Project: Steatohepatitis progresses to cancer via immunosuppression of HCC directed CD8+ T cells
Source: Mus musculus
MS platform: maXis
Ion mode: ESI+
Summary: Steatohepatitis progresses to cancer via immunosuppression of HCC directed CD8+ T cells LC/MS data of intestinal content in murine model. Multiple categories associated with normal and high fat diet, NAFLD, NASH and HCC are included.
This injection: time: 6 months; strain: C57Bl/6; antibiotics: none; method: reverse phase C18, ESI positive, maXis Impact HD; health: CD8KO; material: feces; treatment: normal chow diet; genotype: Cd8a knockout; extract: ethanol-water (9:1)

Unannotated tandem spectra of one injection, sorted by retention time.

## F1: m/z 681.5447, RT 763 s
      m/z intensité
  85.1016         5
 132.1039         3
 179.1125         7
 222.1557         4
 233.1524         4
 233.1842         5
 242.0540         4
 243.2219         5
 247.8235         4
 275.1636         5
 283.2290         3
 313.2793         4
 346.2481         7
 347.2678         4
 405.1802         4
 407.7473         4
 461.2814         4
 487.8239         4
 573.5342         4
 579.3188         4
 642.4593         4
 643.5692         5
 659.4055         4
 663.4496         4
 678.5218         5
 679.4617        11
 679.5959         5
 681.5448       100

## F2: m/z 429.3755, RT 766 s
      m/z intensité
  97.0944         7
 121.0570         5
 165.0248         5
 165.0934        68
 166.0977        11
 177.0938        19
 189.1314        17
 201.1172         3
 204.1125         5
 205.1257        18
 217.0525         9
 219.1351         4
 220.1380         5
 225.0668         6
 229.1605         4
 289.2083         7
 310.3100         5
 329.2461         5
 346.1867         4
 386.3759         5
 393.3624         7
 401.3240         5
 401.3605         9
 427.3130        34
 429.3802       100

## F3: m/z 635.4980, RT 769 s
      m/z intensité
  86.0999         6
 179.0893         6
 209.2043         8
 227.1794         6
 253.1993         6
 308.2745         7
 338.2762         6
 348.2619         9
 366.2639         7
 373.3591         6
 509.5072         6
 542.4579         6
 571.5933         7
 572.5226         9
 572.5641        10
 573.4792         6
 593.4576         8
 614.4741         7
 615.5375         7
 616.6050         7
 623.5255         6
 632.4451        13
 632.4777        12
 632.5352        20
 632.9093         7
 633.4739        24
 633.5414        52
 635.4996       100

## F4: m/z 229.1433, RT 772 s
      m/z intensité
 119.9777        13
 163.9695        12
 169.0814        14
 190.1152        11
 211.1308        11
 226.9742         9
 229.1414       100

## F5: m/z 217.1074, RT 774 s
      m/z intensité
 133.9341        18
 135.0055        11
 143.1269        12
 190.0961         4
 217.1086       100

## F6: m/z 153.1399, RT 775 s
      m/z intensité
 152.1163        20
 153.1096        26
 153.1399       100

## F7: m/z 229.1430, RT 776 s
      m/z intensité
 118.0879         9
 119.9763         6
 124.0868        10
 161.0191         8
 163.0037         5
 172.0821         5
 181.9812         8
 184.8805        12
 186.9849         7
 189.1165         6
 190.1054         8
 229.1408       100

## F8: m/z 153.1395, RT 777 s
      m/z intensité
  99.9766        12
 121.0869         4
 124.0885        10
 125.1143         7
 143.0087         7
 153.1423       100

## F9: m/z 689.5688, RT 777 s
      m/z intensité
 100.0840         3
 106.0661         3
 126.0687         3
 175.1322         4
 183.0456         3
 211.0007         3
 263.1570         4
 266.2979         3
 287.1889         4
 298.8847         4
 367.3457         3
 377.3778         2
 405.7044         5
 484.3102         3
 496.3617         3
 547.4288         3
 553.8786         4
 561.5192         3
 563.5045         3
 584.8635         3
 636.4567         3
 658.4633         3
 666.4704         3
 686.4486         8
 686.5327        11
 686.6320         4
 687.5562        21
 689.5701       100

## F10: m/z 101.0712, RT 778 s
      m/z intensité
  82.0655         4
 101.0710       100

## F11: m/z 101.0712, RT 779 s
      m/z intensité
  89.0035         6
 101.0715       100

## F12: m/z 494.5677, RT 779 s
      m/z intensité
  96.0892         2
 155.0126         1
 157.1017         1
 187.0386        12
 195.1369         2
 199.1682         2
 205.0468         1
 227.2509         1
 242.2859         2
 264.2643         1
 270.3245         1
 271.2867         2
 367.8083         1
 385.0494         1
 409.1989         1
 410.3414         2
 416.3253         1
 418.9132         2
 420.9832         1
 448.2491         2
 448.8749         2
 453.2805         1
 453.3406        10
 454.3381         5
 455.3492         1
 465.0456         1
 492.4403         2
 494.5681       100

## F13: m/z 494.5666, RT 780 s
      m/z intensité
  95.0862         1
 134.0220         1
 155.0098         2
 172.1115         1
 187.0419        11
 191.0597         2
 217.1610         1
 239.1959         2
 242.2829         1
 246.8783         2
 246.9065         1
 253.2711         1
 254.2833         1
 270.3110         1
 334.3165         1
 335.1318         1
 336.1562         1
 451.3605         2
 451.9794         1
 453.2345         2
 453.3398        10
 453.3976         2
 454.3434         2
 455.3312         1
 484.2952         2
 491.3803         1
 492.5229         1
 494.5677       100

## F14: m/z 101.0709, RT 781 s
      m/z intensité
 100.0734        11
 100.6254         2
 100.9113         2
 101.0718       100
 101.3945         4

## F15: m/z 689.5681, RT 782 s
      m/z intensité
 101.0609         2
 162.1022         2
 181.0826         3
 184.0747         3
 192.1385         2
 232.1246         2
 233.1659         2
 251.1245         2
 311.1456         3
 328.2504         3
 343.2634         2
 438.3463         2
 444.3873         4
 458.3951         2
 541.3494         2
 579.4768         2
 616.5294         2
 632.5011         3
 634.4426         4
 639.6666         2
 657.9315         3
 685.5986         2
 686.4533         4
 686.4976         3
 686.5473         4
 687.4727         4
 687.5465        14
 689.5674       100

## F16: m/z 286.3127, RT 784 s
      m/z intensité
 124.0796         8
 160.0886         7
 193.8755         7
 206.9918         5
 212.8846         7
 216.9249         7
 220.8772        11
 238.8783         7
 256.8891         7
 259.8831         7
 261.8921        10
 264.8947         8
 284.3304         7
 286.3114       100

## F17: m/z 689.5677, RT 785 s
      m/z intensité
 112.0881         3
 135.0822         2
 139.1125         2
 145.1015         3
 153.1251         2
 164.0100         3
 207.0181         2
 209.1633         2
 227.1377         3
 235.1654         2
 380.2356         3
 443.3737         3
 459.2894         3
 489.4584         3
 518.3016         2
 547.4302         2
 564.4944         3
 645.4629         3
 685.5705         3
 686.4811         4
 686.5361         6
 686.5723         5
 686.6350         4
 687.0767         3
 687.4961         5
 687.5621        12
 687.6586         4
 689.5708       100

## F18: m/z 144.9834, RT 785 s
      m/z intensité
 104.0469         6
 114.9589         6
 121.9342         7
 121.9661       100
 123.9686        19
 131.9640        17
 132.9665         5
 133.9625        10
 144.9845        97

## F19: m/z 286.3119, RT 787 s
      m/z intensité
 200.0955         9
 233.9048        10
 234.9137        14
 238.8739        12
 243.0793         9
 247.1320         9
 257.2461        13
 258.8293         9
 261.8969        19
 262.9013         9
 264.8916         9
 269.9238         7
 279.8967        10
 280.9056         7
 281.8310        13
 281.9057         7
 284.2978        14
 286.3103       100

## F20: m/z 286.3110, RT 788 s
      m/z intensité
 133.9777        15
 194.0790         5
 213.8811        13
 230.8767        21
 235.8984        21
 238.8838         8
 256.1265        13
 261.8993         9
 262.8885        22
 279.8970        19
 281.8672         7
 286.3123       100

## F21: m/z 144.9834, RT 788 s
      m/z intensité
  85.0415         5
 101.1157         4
 109.0624         2
 117.9797         4
 119.9773         6
 121.9661       100
 123.9632        17
 131.9629         4
 144.9841        78

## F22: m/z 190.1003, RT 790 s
      m/z intensité
 135.0719         6
 147.0970         6
 148.0877         9
 174.1338         6
 183.9725         5
 190.1010       100

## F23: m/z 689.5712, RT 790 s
      m/z intensité
  95.0913         4
 101.0689         3
 118.0913         4
 236.1390         2
 272.1222         2
 282.2474         2
 302.2115         2
 320.1951         3
 461.0352         3
 475.4487         4
 489.4299         3
 501.5377         3
 555.5030         2
 558.4971         3
 572.5408         3
 621.4373         3
 636.4817         4
 669.4983         3
 683.1330         4
 685.4511         2
 686.4606         7
 686.5305         6
 686.5806        10
 687.1648         3
 687.4145         4
 687.4827         4
 687.5554        29
 689.5754       100

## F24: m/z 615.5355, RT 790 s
      m/z intensité
 149.1367         3
 223.1320         6
 251.1686         4
 264.2665         4
 266.2846         3
 284.2982         4
 316.3202         3
 331.2419         3
 374.2216         3
 422.0156         4
 467.3223         4
 474.2066         4
 550.5620         5
 551.5100         3
 552.5758         3
 569.4827         3
 569.5207         3
 570.9954         3
 581.5378         4
 584.3512         4
 595.5399         4
 599.5311         4
 612.4640         6
 612.4914         8
 612.5901         8
 613.4541         3
 613.5248        61
 615.5365       100

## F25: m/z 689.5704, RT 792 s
      m/z intensité
  85.0998         3
  95.0880         3
 135.1240         2
 143.0773         3
 179.0933         2
 189.1319         2
 216.9985         3
 237.2271         2
 288.1547         3
 296.2797         2
 316.2524         2
 399.3828         3
 410.3083         3
 427.2371         2
 490.4317         4
 555.5289         3
 583.5229         3
 676.6622         4
 685.5211         4
 685.5657         3
 686.4429         3
 686.5024         4
 686.5345         6
 686.5739         6
 687.4840         3
 687.5435         9
 687.5721        11
 689.5743       100

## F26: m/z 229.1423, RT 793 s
      m/z intensité
 119.9784         9
 124.0473         4
 148.0889         4
 149.0683         6
 184.8904         9
 201.0985         4
 202.0811         4
 211.1279         3
 229.1415       100

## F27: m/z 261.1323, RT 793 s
      m/z intensité
  90.9741        12
 162.1269         8
 164.0323        11
 195.8782        13
 261.1331       100

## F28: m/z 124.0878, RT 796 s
      m/z intensité
 107.0587         2
 124.0879       100

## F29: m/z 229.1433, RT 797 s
      m/z intensité
  91.9785         9
 129.9750        10
 130.0666         9
 142.9982        12
 149.0789        14
 163.9432        11
 184.8909         7
 190.1015         8
 204.9939         9
 207.2563        11
 211.1109         7
 212.1369         9
 229.1437       100

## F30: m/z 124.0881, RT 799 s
      m/z intensité
 123.0623         2
 123.0939         6
 123.9657         7
 124.0399        46
 124.0639         2
 124.0880       100
